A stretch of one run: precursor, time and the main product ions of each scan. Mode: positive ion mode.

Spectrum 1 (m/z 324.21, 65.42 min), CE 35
268.09|100
211.97|3

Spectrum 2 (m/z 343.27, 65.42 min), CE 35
325.22|100
307.17|3

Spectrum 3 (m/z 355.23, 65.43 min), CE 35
337.20|100
313.75|43
331.62|7
309.30|6
319.20|5
327.18|4
266.99|3
243.24|3
297.20|3
295.32|2
338.22|2

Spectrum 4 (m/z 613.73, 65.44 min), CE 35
307.17|100
349.40|67
596.38|43
613.41|32
577.17|27
305.42|26
258.19|26
595.36|25
371.23|23
499.49|22
612.21|21
510.88|20
480.19|18
306.36|18
469.39|18
554.41|18
543.67|17
309.91|17
555.77|15
183.41|15
439.29|14
363.12|14
550.21|14
567.28|14
593.01|14
337.10|13
415.21|13
265.07|12

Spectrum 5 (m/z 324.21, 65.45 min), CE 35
268.11|100
212.06|4

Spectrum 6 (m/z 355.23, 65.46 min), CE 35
337.18|100
313.71|41
331.45|5
309.24|4
327.20|3
338.30|3
282.27|3
243.10|2
267.10|2
319.33|2
261.33|2

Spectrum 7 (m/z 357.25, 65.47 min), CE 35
339.21|100
321.26|9
315.52|5
245.28|3
297.14|2

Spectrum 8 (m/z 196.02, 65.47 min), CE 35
154.80|100
175.38|44
178.10|42
184.15|37
138.87|37
151.92|13
138.12|10
133.97|10
153.80|9
150.18|9
137.05|8
167.77|7
172.64|7
95.07|7
133.00|5
169.06|5
109.85|5
125.95|4
166.02|4
160.06|4
151.14|4
119.12|4
163.93|3
93.02|3
106.82|3
124.82|3
108.14|3
80.97|3

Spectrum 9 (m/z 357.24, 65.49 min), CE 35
339.20|100
321.12|10
315.88|4
245.22|3

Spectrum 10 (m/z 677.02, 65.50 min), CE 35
660.06|100
677.33|95
659.26|95
658.10|84
646.30|77
371.77|63
586.66|58
397.06|57
657.13|52
353.18|51
595.94|49
641.11|49
645.30|47
642.63|44
631.32|37
613.27|36
323.65|31
589.25|28
369.39|23
515.44|20
647.20|20
197.25|19
605.20|15
420.91|15

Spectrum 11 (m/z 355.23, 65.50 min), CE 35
337.13|100
313.98|38
331.66|8
313.37|7
327.27|5
309.24|5
319.12|4
282.29|3
260.97|2
225.14|2
242.96|2
297.13|2
267.10|2

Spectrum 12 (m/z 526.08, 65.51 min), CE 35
508.10|100
509.38|84
507.36|77
367.07|59
389.23|49
267.23|48
284.23|46
441.38|39
184.99|38
309.06|35
176.79|30
479.64|29
466.31|29
526.26|28
500.59|27
517.45|25
484.79|22
366.41|22
385.17|22
226.38|21
423.37|21
457.04|20
437.03|20
275.04|18
508.74|17
292.10|16
223.23|15
433.20|13

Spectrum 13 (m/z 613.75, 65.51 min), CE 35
595.44|100
596.30|26
577.32|24
306.34|19
555.13|18
528.60|18
415.14|17
455.22|15
572.92|15
383.33|15
578.42|14
522.96|14
372.23|13
399.17|13
559.75|13
537.34|11
308.63|10
487.25|10
604.34|9
551.46|9
583.75|8
447.14|8
468.91|7
413.22|7
567.09|6
499.27|6
426.24|6
312.99|6

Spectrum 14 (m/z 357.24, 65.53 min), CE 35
339.23|100
321.27|14
315.79|3
245.17|3

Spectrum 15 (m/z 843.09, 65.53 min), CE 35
793.88|100
336.40|75
652.85|63
782.58|57
596.84|47
799.19|42
809.39|38
825.20|31
824.26|31
568.41|29
842.79|22
702.06|21
796.34|16
779.42|15
399.19|14
753.03|13
341.51|12

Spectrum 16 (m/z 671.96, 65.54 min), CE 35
314.73|100
415.51|90
653.09|86
513.19|81
369.11|81
398.99|78
606.98|75
561.38|62
298.13|61
473.29|56
654.89|50
578.87|49
365.41|48
483.55|48
463.37|48
265.31|46
654.05|44
358.22|44
500.00|42
424.02|39
639.54|38
396.61|36
635.27|34
625.84|32
450.76|29
425.38|29
609.51|28
357.30|27

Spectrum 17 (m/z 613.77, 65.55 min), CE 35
305.25|100
307.37|99
455.31|92
567.05|84
553.33|76
596.25|70
349.35|55
397.35|54
308.48|49
309.40|43
306.30|40
418.84|39
595.51|38
555.44|33
569.09|27
218.71|27
500.01|26
571.97|24
581.50|21
575.08|20
575.93|19
353.13|19
554.37|18
600.40|18
415.17|16
597.21|15
567.97|14
462.30|14

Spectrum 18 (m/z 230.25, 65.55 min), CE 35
212.13|100
213.11|4
188.97|2
96.72|2
82.93|2

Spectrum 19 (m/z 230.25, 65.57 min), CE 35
212.12|100

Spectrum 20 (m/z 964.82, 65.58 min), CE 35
919.63|100
782.88|86
964.56|78
666.08|57
947.77|48
281.04|48
667.47|35

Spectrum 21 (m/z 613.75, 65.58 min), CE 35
454.98|100
307.46|82
595.10|79
349.51|53
577.45|50
177.33|45
613.66|44
595.82|42
305.30|40
396.38|39
175.11|37
571.04|36
308.45|33
565.38|33
306.25|32
567.16|31
568.76|29
570.12|26
309.29|26
429.42|25
282.50|25
371.29|23
409.18|22
421.46|21
381.64|19
393.12|19
608.89|19
267.27|19

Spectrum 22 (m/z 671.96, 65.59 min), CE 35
654.18|100
560.85|93
397.12|76
513.13|76
653.28|74
366.94|70
567.56|56
626.96|55
662.76|54
594.03|49
613.31|49
473.09|47
627.92|38
339.66|37
640.37|33
309.04|30
639.25|28
454.99|25
641.96|23
536.25|20
277.36|19
531.28|19
635.36|18
251.13|18
352.65|16
629.20|15
399.48|15
588.80|13

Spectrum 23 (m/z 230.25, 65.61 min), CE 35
212.14|100
213.01|3
84.86|2

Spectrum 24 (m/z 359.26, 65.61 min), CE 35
341.15|100
323.18|17
251.14|6
313.11|5
343.88|4
350.15|4
341.94|4
335.77|3
263.11|3
317.86|3
247.27|3
270.98|3
318.52|2
268.48|2
161.05|2

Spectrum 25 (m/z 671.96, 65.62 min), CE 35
654.09|100
653.23|56
558.30|46
635.59|43
348.80|40
510.36|36
265.07|34
645.51|33
355.25|28
612.69|25
567.12|25
523.35|24
663.09|23
654.74|22
271.00|20
269.95|20
308.30|19
512.67|18
309.34|18
307.20|18
575.32|17
256.02|17
624.92|15
489.19|14
415.37|14
651.14|14
354.02|14
584.83|14

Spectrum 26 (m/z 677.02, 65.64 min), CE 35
659.22|100
421.14|28
612.01|26
513.50|22
575.54|18
547.42|17
663.61|17
371.20|17
658.09|16
626.19|15
387.09|15
640.53|15
627.21|13
459.01|13
531.10|13
659.97|11
559.59|11
397.94|11
502.34|11
638.90|9
308.39|7
577.51|6
251.15|6
518.85|6
380.13|5
389.40|5

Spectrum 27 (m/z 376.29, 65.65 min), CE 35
358.34|100
341.24|62
359.15|59
305.41|58
340.28|41
334.64|28
327.05|27
308.36|23
331.55|17
299.27|11
207.07|10
367.02|8
361.38|8
221.03|8
353.04|8
349.29|7
193.65|6
332.51|6
224.88|6
319.33|6
112.84|5
356.36|5
288.24|5
198.21|5
263.23|5
163.08|5
343.07|5
171.04|5

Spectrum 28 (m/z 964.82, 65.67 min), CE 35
964.94|100
946.46|55

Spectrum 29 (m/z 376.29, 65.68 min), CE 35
358.14|100
359.23|85
341.20|55
327.01|41
340.36|35
305.28|32
308.40|27
165.21|24
309.20|24
356.12|16
348.35|16
207.29|12
168.97|11
344.41|11
334.64|11
314.24|11
215.13|11
313.12|11
201.03|10
317.13|10
284.98|10
349.51|10
183.14|10
252.34|9
225.05|9
333.06|8
324.85|8
153.01|7

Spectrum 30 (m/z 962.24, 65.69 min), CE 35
606.04|100
897.56|43
947.39|17

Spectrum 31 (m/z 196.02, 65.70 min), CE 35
154.95|100
178.08|54
138.96|34
154.24|26
138.06|22
175.16|18
151.97|17
179.08|11
184.23|10
94.74|9
195.96|8
186.59|8
80.70|7
181.23|7
167.94|7
172.79|7
136.09|6
119.05|5
89.79|5
139.85|4
99.78|4
66.67|4
98.96|3
111.91|3
122.10|3
88.98|3
161.08|3
112.86|3

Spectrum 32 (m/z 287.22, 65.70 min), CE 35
269.09|100
255.21|22
225.02|17
149.04|11
243.12|10
272.84|8
287.11|7
147.05|7
240.84|7
270.10|7
227.26|6
199.19|6
245.10|6
245.86|5
159.02|5
222.80|5
228.99|5
187.16|5
123.02|4
191.11|4
108.80|4
135.05|4
267.14|4
181.09|3
83.10|3
213.16|3
259.13|3
177.19|3

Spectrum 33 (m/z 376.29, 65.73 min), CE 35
358.41|100
359.24|63
327.22|47
341.24|46
305.30|45
334.82|34
302.28|17
313.25|12
273.41|12
141.15|12
332.40|11
223.29|11
308.41|11
355.28|10
137.16|10
209.13|10
168.98|9
318.22|9
110.96|8
340.33|8
221.02|8
169.92|7
124.99|7
154.95|6
281.11|6
323.48|6
161.01|5
335.78|5

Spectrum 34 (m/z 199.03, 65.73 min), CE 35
96.96|100
82.92|83
181.09|55
120.95|49
80.95|48
110.96|48
68.92|47
106.87|47
92.98|38
157.80|37
94.94|36
114.00|30
99.97|29
163.10|27
128.03|24
134.96|22
85.90|20
66.91|20
71.91|19
180.20|18
156.17|17
70.81|17
108.02|16
78.90|15
95.86|15
124.87|15
84.99|14
83.92|12

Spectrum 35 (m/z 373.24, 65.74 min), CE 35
355.16|100
337.09|15
279.38|11
326.97|10
331.62|7
265.04|7
363.94|6
364.79|6
255.05|5
314.98|5
350.84|5
288.06|4
207.03|4
243.00|4
337.81|3
210.94|3
271.04|3
270.31|3
321.93|3
313.33|3
285.21|3
262.16|3
239.20|3
292.12|2
232.31|2
358.08|2
183.01|2
253.20|2

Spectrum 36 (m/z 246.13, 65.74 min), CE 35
205.03|100
228.89|29
227.94|28
214.12|18
243.96|14
188.04|9
232.03|8
109.87|8
218.05|8
222.90|8
189.91|7
201.98|6
163.35|6
225.36|5
204.05|5
206.87|4
234.02|4
83.75|3
184.22|3
161.86|2
230.69|2

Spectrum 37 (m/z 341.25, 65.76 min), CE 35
325.20|100
307.31|5

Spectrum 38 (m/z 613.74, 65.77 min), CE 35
307.40|100
595.17|54
455.03|46
568.78|41
309.00|36
306.67|36
596.33|35
553.21|34
567.74|33
524.58|21
541.42|21
592.17|18
353.10|17
403.21|17
263.22|16
576.82|16
238.87|16
175.07|15
349.35|15
281.32|12
383.38|12
486.89|12
590.47|10
295.10|9
397.11|9
484.94|9
555.35|9
305.57|9

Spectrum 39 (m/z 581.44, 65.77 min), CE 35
563.12|100
177.21|77
368.76|74
393.31|67
544.99|52
499.94|45
564.00|43
463.53|40
328.69|36
522.57|34
565.10|34
553.68|32
539.64|30
387.25|29
219.04|29
579.80|29
467.18|28
479.33|28
517.93|27
553.00|26
416.20|26
526.98|25
217.05|25
403.10|24
270.74|24
549.25|20
381.53|20
297.41|19

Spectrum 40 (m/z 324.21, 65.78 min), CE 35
269.12|100
268.17|29
307.15|21
247.21|4
266.95|3
308.16|2
213.16|2

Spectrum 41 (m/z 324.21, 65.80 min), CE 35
268.09|100
212.07|4

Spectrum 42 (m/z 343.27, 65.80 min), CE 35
325.23|100
307.21|4

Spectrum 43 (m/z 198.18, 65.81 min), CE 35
96.88|100
82.94|94
106.98|64
94.94|61
68.79|47
120.99|47
80.83|44
92.85|42
110.85|34
113.98|25
100.00|24
180.08|23
127.96|23
85.88|20
124.96|19
71.88|17
66.79|15
156.18|15
134.97|14
108.97|14
70.86|13
163.11|13
84.86|11
78.89|11
96.01|11
181.14|10
138.94|10
90.83|10

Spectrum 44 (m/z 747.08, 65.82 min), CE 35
728.47|100
729.35|52
309.21|48
713.38|28
369.44|25
474.25|24
502.59|24
561.07|23
587.97|23
365.95|18
324.14|18
531.16|17
515.74|17
523.96|17
711.13|15
685.12|13
541.14|12
221.29|12
340.36|12
617.45|10
503.72|10
558.60|7
513.30|7
530.18|7
702.48|6
555.09|6

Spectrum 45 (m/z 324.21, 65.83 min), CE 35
268.13|100
212.07|3

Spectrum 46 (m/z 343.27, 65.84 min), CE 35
325.23|100
307.12|3

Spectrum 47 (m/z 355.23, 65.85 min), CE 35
337.26|100
313.76|51
309.36|4
331.81|4
267.06|3
243.11|3
319.33|3
261.28|3
314.44|3
327.20|3
310.50|3
295.12|2
296.92|2

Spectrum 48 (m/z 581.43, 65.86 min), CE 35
563.27|100
545.92|18
545.19|17
535.51|12
521.96|10
564.48|9
369.18|8
481.59|8
409.11|8
351.18|7
313.35|7
404.87|7
255.17|6
461.68|6
372.64|5
363.26|5
532.66|5
427.56|5
335.40|5
169.18|5
507.25|5
493.28|4
219.17|4
414.13|4
434.65|4
571.65|4
543.19|4
297.10|4

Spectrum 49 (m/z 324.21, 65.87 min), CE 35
268.12|100
212.07|3

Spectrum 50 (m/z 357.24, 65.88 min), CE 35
339.29|100
321.24|11
315.88|5
245.04|2
315.12|2

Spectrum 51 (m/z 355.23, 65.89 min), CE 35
337.19|100
313.77|36
309.35|7
319.24|6
327.10|5
331.73|4
267.09|3
282.34|2
338.06|2
296.07|2
211.00|2
243.25|2

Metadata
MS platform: LTQ-FT (Thermo Fisher Scientific)
Run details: blank or medium control
Project: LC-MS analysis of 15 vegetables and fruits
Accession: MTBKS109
